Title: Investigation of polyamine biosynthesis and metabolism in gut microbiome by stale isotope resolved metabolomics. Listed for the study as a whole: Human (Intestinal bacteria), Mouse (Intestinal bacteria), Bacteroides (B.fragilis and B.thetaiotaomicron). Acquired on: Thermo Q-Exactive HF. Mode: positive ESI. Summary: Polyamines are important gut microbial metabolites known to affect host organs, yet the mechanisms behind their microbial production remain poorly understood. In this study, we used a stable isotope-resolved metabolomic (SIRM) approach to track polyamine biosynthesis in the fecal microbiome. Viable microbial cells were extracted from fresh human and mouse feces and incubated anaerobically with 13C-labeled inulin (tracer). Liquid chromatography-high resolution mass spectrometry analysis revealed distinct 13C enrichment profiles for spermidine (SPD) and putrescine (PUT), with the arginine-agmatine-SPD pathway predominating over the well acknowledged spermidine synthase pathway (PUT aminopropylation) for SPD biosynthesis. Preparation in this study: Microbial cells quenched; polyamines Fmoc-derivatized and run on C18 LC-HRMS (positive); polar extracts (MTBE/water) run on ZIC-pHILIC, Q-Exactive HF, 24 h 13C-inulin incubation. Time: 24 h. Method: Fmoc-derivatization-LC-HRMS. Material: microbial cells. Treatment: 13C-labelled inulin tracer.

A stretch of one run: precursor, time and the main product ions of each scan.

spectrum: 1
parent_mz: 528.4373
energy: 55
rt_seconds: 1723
masses: [70.0972, 319.2006, 420.1576, 524.4756]
heights: [76, 84, 89, 100]

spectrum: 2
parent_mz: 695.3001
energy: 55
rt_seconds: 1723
masses: [52.9389, 67.0006, 73.9663, 104.8754, 117.9381, 167.8534, 388.0210, 592.8171, 634.2245, 642.5436]
heights: [67, 75, 78, 70, 75, 75, 92, 100, 83, 85]

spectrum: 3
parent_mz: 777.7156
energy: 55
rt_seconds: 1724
masses: [57.3986, 101.5417, 102.1648, 335.0619]
heights: [69, 88, 100, 99]

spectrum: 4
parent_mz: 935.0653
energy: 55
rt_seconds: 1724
masses: [67.0332, 109.9947, 271.8928, 407.1773, 452.4836, 872.8868]
heights: [72, 71, 75, 73, 92, 100]

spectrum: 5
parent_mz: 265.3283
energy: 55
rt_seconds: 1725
masses: [50.2217, 52.8277, 56.9639, 74.7480, 127.1182, 147.4306]
heights: [71, 74, 65, 71, 100, 75]

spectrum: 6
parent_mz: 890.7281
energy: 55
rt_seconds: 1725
masses: [82.0987, 133.0603, 147.9031, 155.9543, 478.2053, 784.9955]
heights: [82, 81, 100, 86, 94, 92]

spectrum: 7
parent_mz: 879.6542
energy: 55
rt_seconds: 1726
masses: [79.9318, 197.0976, 368.9155, 437.7230]
heights: [75, 94, 91, 100]

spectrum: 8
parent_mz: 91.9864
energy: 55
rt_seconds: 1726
masses: [50.7516, 50.8645, 66.3510, 68.9136, 77.8965, 85.7975, 87.8955]
heights: [79, 87, 84, 90, 99, 88, 100]

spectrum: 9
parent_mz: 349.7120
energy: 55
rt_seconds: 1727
masses: [95.4779, 110.3682, 264.2226, 335.6396]
heights: [86, 89, 88, 100]

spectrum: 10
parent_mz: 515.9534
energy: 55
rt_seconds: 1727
masses: [52.9488, 53.3513, 74.2367, 85.7517, 92.6904, 97.5546, 102.6039, 120.6507, 188.2902, 418.7239]
heights: [63, 68, 83, 92, 81, 100, 82, 79, 96, 84]

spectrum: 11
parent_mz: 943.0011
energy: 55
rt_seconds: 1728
masses: [99.1152, 120.8430, 181.1485, 189.9804, 682.9901]
heights: [79, 87, 80, 83, 100]

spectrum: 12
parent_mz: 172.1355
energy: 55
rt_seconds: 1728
masses: [57.4816, 63.5121, 66.8589, 77.9262, 80.5610, 97.1493, 153.8380]
heights: [80, 76, 80, 99, 91, 86, 100]
